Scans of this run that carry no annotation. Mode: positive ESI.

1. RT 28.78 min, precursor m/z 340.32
msms = {
    123.121: 4,
    228.243: 6,
    266.333: 5,
    285.264: 10,
    294.354: 4,
    298.277: 12,
    305.281: 7,
    312.364: 29,
    322.347: 100
}

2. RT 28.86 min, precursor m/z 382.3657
msms = {
    354.393: 100,
    355.422: 5,
    364.373: 14,
    365.394: 4
}

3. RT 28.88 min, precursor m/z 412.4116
msms = {
    301.245: 5,
    349.342: 4,
    352.403: 5,
    356.283: 19,
    357.321: 8,
    367.316: 6,
    377.440: 4,
    385.262: 3,
    395.325: 100
}

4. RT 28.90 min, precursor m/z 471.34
msms = {
    205.150: 4,
    233.137: 7,
    251.163: 24,
    345.210: 100,
    453.336: 10
}

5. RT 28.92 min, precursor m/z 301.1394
msms = {
    149.172: 7,
    191.166: 6,
    203.181: 6,
    217.136: 10,
    240.241: 7,
    243.170: 7,
    245.134: 15,
    259.293: 7,
    283.193: 50,
    284.248: 100
}

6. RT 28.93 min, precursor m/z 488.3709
msms = {
    135.080: 18,
    149.096: 16,
    163.147: 11,
    191.142: 17,
    205.158: 52,
    209.153: 18,
    215.142: 13,
    233.153: 100,
    251.163: 93,
    345.205: 11
}

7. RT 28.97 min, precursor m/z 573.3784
msms = {
    419.455: 13,
    460.697: 15,
    461.478: 21,
    513.403: 12,
    515.396: 21,
    517.286: 15,
    554.496: 19,
    555.471: 100,
    556.368: 26,
    564.368: 29
}

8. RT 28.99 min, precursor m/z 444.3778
msms = {
    223.173: 29,
    224.139: 30,
    300.364: 23,
    371.340: 24,
    381.411: 15,
    388.355: 66,
    399.396: 18,
    409.389: 16,
    426.466: 87,
    427.350: 100
}

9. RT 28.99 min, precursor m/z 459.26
msms = {
    291.077: 6,
    347.139: 42,
    402.225: 9,
    403.200: 100,
    459.260: 12
}

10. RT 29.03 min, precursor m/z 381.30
msms = {
    123.090: 17,
    137.136: 12,
    151.128: 10,
    165.128: 7,
    179.171: 6,
    325.257: 15,
    335.332: 15,
    345.323: 16,
    363.330: 82,
    381.300: 100
}

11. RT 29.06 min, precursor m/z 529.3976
msms = {
    123.117: 6,
    201.901: 4,
    211.052: 6,
    267.114: 16,
    334.144: 4,
    361.157: 8,
    417.217: 92,
    455.270: 11,
    473.279: 100,
    511.335: 5
}

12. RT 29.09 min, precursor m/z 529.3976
msms = {
    417.314: 6,
    455.438: 4,
    469.496: 4,
    471.448: 3,
    473.272: 100,
    494.547: 5,
    511.414: 32,
    512.387: 6
}

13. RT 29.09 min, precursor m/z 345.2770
msms = {
    121.028: 1,
    149.059: 2,
    173.095: 4,
    177.090: 2,
    201.127: 38,
    219.137: 3,
    243.174: 2,
    289.098: 3,
    345.277: 100
}

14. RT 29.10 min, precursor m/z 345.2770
msms = {
    149.118: 5,
    173.151: 6,
    201.133: 100,
    205.157: 4,
    219.135: 12,
    233.139: 6,
    243.174: 8,
    251.216: 12,
    289.158: 8,
    327.254: 16
}

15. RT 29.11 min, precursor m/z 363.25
msms = {
    139.000: 8,
    149.023: 2,
    251.125: 37,
    251.196: 2,
    307.108: 1,
    363.250: 100
}

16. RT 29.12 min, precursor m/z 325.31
msms = {
    95.085: 63,
    97.101: 82,
    109.101: 100,
    111.116: 89,
    121.101: 42,
    123.116: 74,
    137.132: 52,
    149.132: 52,
    289.288: 38,
    307.298: 100
}

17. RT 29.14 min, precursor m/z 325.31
msms = {
    171.200: 5,
    191.165: 5,
    199.183: 7,
    213.162: 7,
    227.244: 9,
    241.218: 13,
    255.214: 11,
    269.179: 12,
    289.256: 21,
    307.267: 100
}

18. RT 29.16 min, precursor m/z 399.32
msms = {
    183.227: 6,
    184.195: 7,
    199.105: 9,
    255.066: 8,
    299.113: 70,
    343.305: 27,
    353.336: 7,
    363.415: 10,
    381.337: 100,
    382.286: 33
}

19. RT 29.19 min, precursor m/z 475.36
msms = {
    418.272: 7,
    419.243: 28,
    458.346: 100
}

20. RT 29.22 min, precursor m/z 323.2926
msms = {
    95.085: 42,
    97.101: 22,
    109.101: 61,
    113.059: 46,
    123.116: 60,
    137.096: 23,
    137.132: 42,
    151.148: 42,
    305.283: 36,
    323.292: 100
}

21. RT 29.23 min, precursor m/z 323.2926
msms = {
    183.153: 12,
    197.146: 15,
    211.186: 16,
    225.182: 17,
    239.212: 22,
    249.246: 13,
    267.245: 13,
    277.320: 28,
    287.304: 16,
    305.286: 100
}

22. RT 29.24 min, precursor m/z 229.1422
msms = {
    107.095: 8,
    137.169: 8,
    142.107: 9,
    152.853: 10,
    169.111: 9,
    173.191: 11,
    176.135: 19,
    183.233: 31,
    211.230: 68,
    212.222: 100
}

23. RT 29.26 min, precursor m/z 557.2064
msms = {
    183.217: 11,
    339.992: 7,
    501.410: 4,
    538.615: 8,
    540.115: 100,
    548.993: 3
}

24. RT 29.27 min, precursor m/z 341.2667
msms = {
    285.332: 3,
    286.313: 14,
    296.276: 5,
    298.347: 8,
    314.329: 10,
    324.310: 100,
    325.184: 10
}

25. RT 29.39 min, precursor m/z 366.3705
msms = {
    95.085: 62,
    97.101: 64,
    109.101: 96,
    111.116: 64,
    123.116: 100,
    137.132: 57,
    151.148: 50,
    163.147: 28,
    165.163: 37,
    322.309: 33
}

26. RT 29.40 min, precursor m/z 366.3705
msms = {
    123.163: 14,
    137.109: 8,
    165.211: 10,
    193.126: 6,
    255.291: 6,
    297.264: 7,
    307.313: 7,
    311.255: 9,
    331.307: 19,
    349.290: 100
}

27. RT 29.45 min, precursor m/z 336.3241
msms = {
    97.136: 5,
    210.235: 5,
    212.145: 5,
    224.219: 5,
    226.229: 5,
    240.293: 5,
    280.256: 5,
    301.253: 36,
    318.264: 17,
    319.301: 100
}

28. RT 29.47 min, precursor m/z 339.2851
msms = {
    95.127: 12,
    97.039: 9,
    123.114: 8,
    135.142: 6,
    151.180: 6,
    165.171: 5,
    265.329: 7,
    283.174: 10,
    303.298: 38,
    321.335: 100
}

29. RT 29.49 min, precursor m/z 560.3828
msms = {
    140.143: 17,
    227.200: 88,
    228.203: 30,
    309.277: 10,
    347.139: 22,
    403.202: 100,
    421.399: 8,
    448.411: 8,
    459.264: 40,
    515.322: 6
}

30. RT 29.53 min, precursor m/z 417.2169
msms = {
    305.132: 4,
    319.124: 7,
    361.163: 100,
    363.187: 13,
    375.177: 9,
    399.357: 12,
    400.388: 4
}

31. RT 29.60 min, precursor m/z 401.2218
msms = {
    219.222: 4,
    233.167: 7,
    257.280: 4,
    311.357: 6,
    327.175: 5,
    345.158: 100,
    346.243: 9,
    365.408: 13,
    383.334: 42,
    384.299: 5
}

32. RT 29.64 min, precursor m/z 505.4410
msms = {
    281.194: 27,
    351.358: 5,
    393.329: 100,
    487.422: 17,
    488.349: 12,
    496.985: 6
}

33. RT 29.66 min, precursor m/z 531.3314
msms = {
    269.095: 4,
    307.107: 6,
    363.164: 29,
    419.196: 100,
    475.256: 32
}

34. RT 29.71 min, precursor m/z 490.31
msms = {
    233.154: 10,
    234.156: 21,
    251.162: 11,
    252.166: 13,
    309.277: 59,
    321.123: 15,
    322.127: 20,
    377.187: 39,
    378.189: 100,
    434.251: 23
}

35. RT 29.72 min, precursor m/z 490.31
msms = {
    309.299: 7,
    378.283: 4,
    433.416: 10,
    434.260: 43,
    472.390: 17,
    473.338: 100,
    474.122: 3
}

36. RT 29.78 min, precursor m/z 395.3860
msms = {
    95.085: 41,
    97.101: 57,
    109.101: 100,
    111.116: 64,
    123.116: 76,
    137.132: 49,
    149.132: 26,
    151.148: 65,
    165.163: 26,
    191.179: 27
}

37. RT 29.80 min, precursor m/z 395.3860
msms = {
    109.097: 77,
    111.117: 40,
    123.088: 63,
    125.103: 41,
    137.120: 41,
    151.109: 100,
    165.158: 64,
    193.181: 63,
    359.371: 65,
    377.333: 92
}

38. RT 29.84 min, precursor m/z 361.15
msms = {
    109.100: 4,
    123.116: 5,
    191.106: 4,
    192.109: 5,
    251.046: 10,
    263.046: 41,
    305.092: 98,
    307.108: 9,
    319.108: 10,
    361.155: 100
}

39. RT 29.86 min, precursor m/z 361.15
msms = {
    191.141: 4,
    207.147: 3,
    235.031: 7,
    263.006: 10,
    305.125: 100,
    306.173: 4,
    307.195: 8,
    319.190: 13,
    343.285: 23
}

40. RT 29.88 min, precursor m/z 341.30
msms = {
    95.098: 30,
    109.117: 25,
    111.118: 17,
    123.165: 23,
    137.141: 16,
    228.216: 15,
    249.280: 12,
    267.239: 61,
    285.235: 100,
    323.362: 72
}

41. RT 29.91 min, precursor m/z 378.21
msms = {
    97.106: 13,
    99.118: 8,
    248.255: 9,
    252.289: 8,
    320.362: 10,
    321.189: 10,
    322.250: 38,
    343.039: 9,
    360.388: 100,
    361.324: 80
}

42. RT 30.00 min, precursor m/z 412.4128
msms = {
    267.305: 3,
    301.245: 11,
    343.400: 4,
    352.381: 7,
    356.338: 24,
    357.268: 9,
    367.449: 4,
    377.307: 6,
    394.368: 47,
    395.364: 100
}

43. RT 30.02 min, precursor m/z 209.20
msms = {
    135.078: 4,
    139.148: 3,
    149.029: 80,
    151.178: 5,
    153.120: 3,
    163.156: 6,
    167.070: 55,
    182.208: 4,
    190.148: 4,
    191.124: 100
}

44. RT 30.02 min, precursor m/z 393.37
msms = {
    95.085: 14,
    109.101: 36,
    123.116: 27,
    137.132: 14,
    151.148: 22,
    335.329: 20,
    351.360: 14,
    375.359: 12,
    376.258: 13,
    393.365: 100
}

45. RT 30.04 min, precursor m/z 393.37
msms = {
    123.131: 10,
    151.108: 25,
    191.201: 10,
    233.206: 10,
    281.190: 15,
    335.361: 32,
    357.340: 13,
    375.348: 100,
    376.289: 70,
    393.372: 36
}

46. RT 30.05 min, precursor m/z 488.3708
msms = {
    135.080: 15,
    149.095: 15,
    191.142: 16,
    195.137: 12,
    205.158: 51,
    209.153: 22,
    215.142: 13,
    233.153: 100,
    251.163: 88,
    345.204: 18
}

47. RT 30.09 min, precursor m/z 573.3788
msms = {
    443.326: 6,
    461.395: 18,
    475.423: 4,
    499.359: 5,
    515.564: 12,
    517.450: 7,
    527.438: 4,
    537.498: 5,
    555.393: 100,
    556.291: 10
}

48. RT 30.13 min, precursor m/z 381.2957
msms = {
    111.140: 6,
    151.165: 12,
    195.214: 6,
    293.288: 6,
    321.383: 9,
    325.344: 28,
    335.377: 23,
    339.378: 9,
    345.397: 23,
    363.350: 100
}

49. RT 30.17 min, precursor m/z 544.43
msms = {
    390.432: 14,
    431.451: 16,
    432.357: 18,
    457.268: 11,
    486.498: 11,
    487.365: 30,
    488.320: 83,
    509.487: 10,
    526.421: 100,
    527.327: 48
}

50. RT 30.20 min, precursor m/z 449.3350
msms = {
    123.080: 6,
    165.159: 4,
    373.393: 4,
    389.343: 12,
    391.384: 12,
    393.249: 8,
    413.398: 15,
    421.405: 4,
    431.415: 100,
    432.345: 7
}

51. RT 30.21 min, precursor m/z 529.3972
msms = {
    211.051: 10,
    267.114: 21,
    361.155: 9,
    417.217: 100,
    473.280: 95
}

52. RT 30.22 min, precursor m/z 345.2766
msms = {
    121.028: 2,
    149.059: 3,
    165.163: 1,
    173.096: 5,
    177.090: 2,
    201.127: 34,
    219.137: 4,
    243.173: 2,
    289.098: 4,
    345.277: 100
}

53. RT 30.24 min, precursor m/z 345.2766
msms = {
    149.074: 8,
    173.141: 6,
    201.074: 100,
    217.187: 6,
    219.194: 14,
    233.097: 13,
    243.172: 12,
    251.157: 22,
    289.079: 10,
    327.264: 22
}

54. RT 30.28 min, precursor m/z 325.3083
msms = {
    95.085: 82,
    97.101: 94,
    109.101: 89,
    111.116: 100,
    123.116: 94,
    135.080: 81,
    137.132: 48,
    149.132: 42,
    289.289: 46,
    307.297: 90
}

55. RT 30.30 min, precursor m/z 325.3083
msms = {
    123.128: 6,
    185.188: 6,
    199.217: 9,
    213.242: 10,
    227.175: 11,
    241.246: 15,
    255.232: 12,
    269.303: 11,
    289.289: 15,
    307.315: 100
}

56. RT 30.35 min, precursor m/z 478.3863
msms = {
    272.337: 11,
    283.301: 9,
    391.325: 10,
    405.242: 9,
    423.381: 9,
    433.435: 9,
    443.360: 13,
    459.506: 10,
    460.415: 85,
    461.404: 100
}

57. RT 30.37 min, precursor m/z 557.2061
msms = {
    183.137: 12,
    340.021: 12,
    500.328: 3,
    501.392: 10,
    538.345: 6,
    539.517: 39,
    540.187: 100
}

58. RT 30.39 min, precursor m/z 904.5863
msms = {
    227.230: 9,
    255.245: 6,
    286.985: 12,
    309.299: 6,
    645.739: 7,
    817.674: 6,
    818.867: 9,
    874.621: 9,
    886.854: 26,
    887.827: 100
}

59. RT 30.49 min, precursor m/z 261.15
msms = {
    135.071: 100,
    137.075: 11,
    149.041: 21,
    163.115: 21,
    177.157: 23,
    203.218: 21,
    205.231: 30,
    215.186: 13,
    233.187: 16,
    243.237: 83
}

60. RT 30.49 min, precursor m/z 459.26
msms = {
    197.036: 8,
    291.077: 37,
    346.164: 7,
    347.139: 100,
    402.226: 19,
    403.197: 86,
    459.259: 7
}

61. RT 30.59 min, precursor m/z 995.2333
msms = {
    538.539: 30,
    621.325: 100,
    667.656: 35,
    735.709: 64,
    908.558: 43,
    935.911: 58,
    960.921: 32,
    977.705: 95,
    978.476: 36,
    979.286: 51
}

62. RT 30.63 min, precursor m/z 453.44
msms = {
    205.127: 5,
    233.141: 13,
    327.164: 6,
    393.366: 15,
    397.202: 17,
    407.490: 7,
    417.458: 7,
    425.384: 6,
    435.402: 100,
    436.433: 28
}

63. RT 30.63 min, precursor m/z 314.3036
msms = {
    268.299: 5,
    283.262: 100,
    296.330: 6
}

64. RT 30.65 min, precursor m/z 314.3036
msms = {
    76.059: 4,
    283.293: 100,
    296.341: 14,
    297.295: 13
}

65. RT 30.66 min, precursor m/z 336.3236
msms = {
    95.085: 8,
    97.101: 9,
    109.101: 9,
    111.116: 6,
    123.116: 6,
    135.116: 6,
    149.132: 5,
    301.288: 25,
    319.298: 48,
    336.325: 100
}

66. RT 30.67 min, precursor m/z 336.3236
msms = {
    184.226: 4,
    212.182: 5,
    221.283: 3,
    226.269: 5,
    240.200: 7,
    254.223: 3,
    280.275: 4,
    301.278: 37,
    318.333: 9,
    319.323: 100
}

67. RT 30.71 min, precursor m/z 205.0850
msms = {
    123.119: 14,
    149.130: 100,
    170.081: 3,
    177.126: 8,
    187.218: 14
}

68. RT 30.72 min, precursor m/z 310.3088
msms = {
    111.137: 3,
    170.177: 3,
    184.175: 4,
    198.229: 5,
    212.210: 7,
    226.235: 7,
    240.217: 6,
    254.306: 5,
    275.313: 56,
    293.270: 100
}

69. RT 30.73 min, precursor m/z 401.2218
msms = {
    345.171: 100,
    346.128: 5,
    365.347: 9,
    383.360: 20
}

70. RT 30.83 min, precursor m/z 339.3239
msms = {
    81.086: 6,
    95.071: 8,
    97.099: 8,
    111.103: 10,
    135.090: 5,
    265.290: 6,
    283.179: 14,
    303.307: 37,
    321.297: 100,
    322.343: 8
}

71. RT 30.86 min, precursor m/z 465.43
msms = {
    95.085: 28,
    97.101: 25,
    109.101: 67,
    111.080: 16,
    111.116: 26,
    123.116: 50,
    137.132: 30,
    151.148: 45,
    163.148: 17,
    447.418: 100
}

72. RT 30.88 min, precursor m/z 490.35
msms = {
    206.161: 11,
    233.152: 10,
    234.157: 22,
    252.167: 14,
    253.168: 10,
    321.124: 11,
    322.127: 16,
    377.187: 34,
    378.190: 100,
    434.251: 23
}

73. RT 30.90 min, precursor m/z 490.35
msms = {
    329.081: 3,
    378.258: 3,
    433.256: 7,
    434.221: 38,
    455.266: 7,
    473.343: 100
}

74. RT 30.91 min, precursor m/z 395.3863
msms = {
    95.085: 42,
    97.101: 61,
    109.101: 100,
    111.116: 67,
    123.116: 72,
    125.132: 26,
    137.132: 53,
    151.148: 73,
    165.163: 26,
    191.179: 28
}

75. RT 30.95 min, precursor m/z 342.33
msms = {
    109.130: 6,
    229.244: 4,
    268.258: 10,
    282.350: 7,
    286.287: 23,
    298.337: 4,
    311.310: 6,
    314.365: 44,
    324.335: 100,
    325.226: 14
}

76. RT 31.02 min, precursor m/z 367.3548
msms = {
    123.108: 7,
    137.165: 5,
    165.209: 6,
    307.286: 5,
    309.135: 5,
    311.256: 8,
    331.408: 16,
    340.381: 15,
    349.376: 100,
    350.423: 7
}

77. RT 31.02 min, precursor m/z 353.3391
msms = {
    95.085: 20,
    97.101: 23,
    109.101: 43,
    111.116: 22,
    123.116: 29,
    125.096: 13,
    137.132: 14,
    149.132: 23,
    151.147: 18,
    353.338: 100
}

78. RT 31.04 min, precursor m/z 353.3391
msms = {
    109.125: 13,
    123.134: 14,
    149.193: 14,
    151.119: 9,
    191.176: 18,
    233.253: 8,
    297.258: 10,
    317.359: 43,
    335.384: 100,
    336.377: 31
}

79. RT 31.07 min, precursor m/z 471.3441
msms = {
    109.101: 53,
    123.116: 41,
    153.090: 30,
    163.147: 64,
    165.163: 82,
    191.142: 33,
    205.158: 78,
    209.153: 100,
    233.153: 91,
    251.163: 55
}

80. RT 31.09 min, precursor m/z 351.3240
msms = {
    95.085: 39,
    109.101: 54,
    113.059: 40,
    123.116: 58,
    137.132: 54,
    151.148: 29,
    155.106: 25,
    183.137: 56,
    333.314: 39,
    351.321: 100
}

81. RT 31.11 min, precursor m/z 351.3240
msms = {
    151.149: 8,
    165.164: 10,
    207.160: 15,
    249.175: 9,
    267.251: 10,
    295.242: 8,
    305.353: 12,
    315.317: 14,
    333.283: 100,
    351.323: 14
}

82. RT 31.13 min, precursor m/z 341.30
msms = {
    81.116: 25,
    95.113: 34,
    97.066: 39,
    137.180: 20,
    155.203: 16,
    170.187: 12,
    228.219: 28,
    267.247: 55,
    285.291: 100,
    323.382: 52
}

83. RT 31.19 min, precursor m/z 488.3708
msms = {
    135.080: 16,
    149.095: 16,
    163.147: 12,
    191.142: 16,
    205.158: 55,
    209.153: 23,
    215.142: 13,
    233.153: 100,
    251.163: 97,
    345.204: 15
}

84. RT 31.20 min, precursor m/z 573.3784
msms = {
    102.127: 84,
    109.100: 25,
    286.309: 74,
    287.312: 100,
    296.246: 22,
    324.825: 23,
    340.035: 25,
    401.227: 30,
    461.343: 60,
    515.438: 35
}

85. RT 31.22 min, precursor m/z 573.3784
msms = {
    286.349: 18,
    461.464: 15,
    499.353: 6,
    501.541: 5,
    515.419: 16,
    517.371: 9,
    537.605: 9,
    554.691: 9,
    555.480: 100,
    556.477: 13
}

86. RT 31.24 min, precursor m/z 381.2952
msms = {
    109.151: 6,
    123.115: 19,
    137.075: 6,
    151.134: 9,
    265.273: 5,
    321.341: 8,
    325.301: 25,
    335.381: 11,
    363.297: 100,
    364.377: 8
}

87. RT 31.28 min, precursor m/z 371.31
msms = {
    111.086: 7,
    129.065: 33,
    147.075: 27,
    241.160: 29,
    259.179: 100,
    352.399: 3,
    353.389: 7
}

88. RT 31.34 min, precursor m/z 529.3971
msms = {
    211.051: 10,
    267.113: 17,
    361.155: 8,
    417.217: 100,
    473.280: 95
}

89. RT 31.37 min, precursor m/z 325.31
msms = {
    95.085: 34,
    97.101: 42,
    109.101: 29,
    111.116: 30,
    123.116: 30,
    125.132: 17,
    137.132: 19,
    149.132: 18,
    289.287: 33,
    307.298: 100
}

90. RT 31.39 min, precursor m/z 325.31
msms = {
    123.139: 5,
    171.115: 5,
    185.212: 8,
    199.192: 8,
    213.174: 9,
    227.191: 11,
    255.303: 12,
    269.249: 11,
    289.268: 23,
    307.307: 100
}

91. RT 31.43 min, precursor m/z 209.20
msms = {
    139.159: 12,
    149.088: 70,
    151.106: 5,
    167.012: 53,
    190.000: 3,
    191.088: 100
}

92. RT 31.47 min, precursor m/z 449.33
msms = {
    137.079: 4,
    151.115: 4,
    323.335: 5,
    375.315: 6,
    389.446: 10,
    391.427: 11,
    393.257: 12,
    413.448: 14,
    431.417: 100,
    432.405: 5
}

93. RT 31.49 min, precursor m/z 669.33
msms = {
    227.271: 22,
    340.019: 11,
    384.387: 10,
    557.563: 6,
    606.567: 6,
    608.791: 7,
    613.490: 9,
    650.835: 17,
    651.623: 38,
    652.356: 100
}

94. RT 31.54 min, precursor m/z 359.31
msms = {
    149.037: 7,
    191.181: 8,
    215.237: 7,
    341.262: 100,
    342.287: 6
}

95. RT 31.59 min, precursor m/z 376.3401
msms = {
    109.054: 6,
    123.153: 7,
    157.122: 5,
    265.250: 7,
    293.336: 18,
    302.265: 18,
    321.086: 92,
    341.167: 10,
    358.327: 46,
    359.261: 100
}

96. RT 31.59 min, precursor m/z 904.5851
msms = {
    133.086: 34,
    177.111: 15,
    184.072: 19,
    227.200: 98,
    228.203: 19,
    255.231: 100,
    256.234: 19,
    283.263: 18,
    643.672: 10,
    817.459: 14
}

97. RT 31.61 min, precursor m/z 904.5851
msms = {
    227.140: 15,
    255.232: 29,
    283.243: 13,
    287.097: 10,
    817.606: 13,
    874.322: 31,
    875.188: 7,
    886.698: 9,
    887.755: 100,
    896.407: 7
}

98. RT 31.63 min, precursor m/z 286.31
msms = {
    268.299: 11,
    286.309: 100
}

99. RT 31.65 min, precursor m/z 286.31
msms = {
    268.304: 21,
    269.206: 3,
    286.306: 100
}

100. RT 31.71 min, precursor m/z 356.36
msms = {
    270.314: 7,
    282.279: 10,
    286.010: 7,
    295.299: 21,
    296.329: 10,
    300.324: 6,
    310.310: 7,
    314.341: 9,
    326.340: 8,
    338.341: 100
}

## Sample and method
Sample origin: Homo sapiens
Instrument: LTQ Orbitrap Velos
Sample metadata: method: lipidomics, positive mode, HSS T3 column, LTQ Orbitrap Velos; extract: MPLEx chloroform phase (lipids); material: primary human microvascular endothelial cells; time: 0 h; treatment: icMERS-CoV infection
Title: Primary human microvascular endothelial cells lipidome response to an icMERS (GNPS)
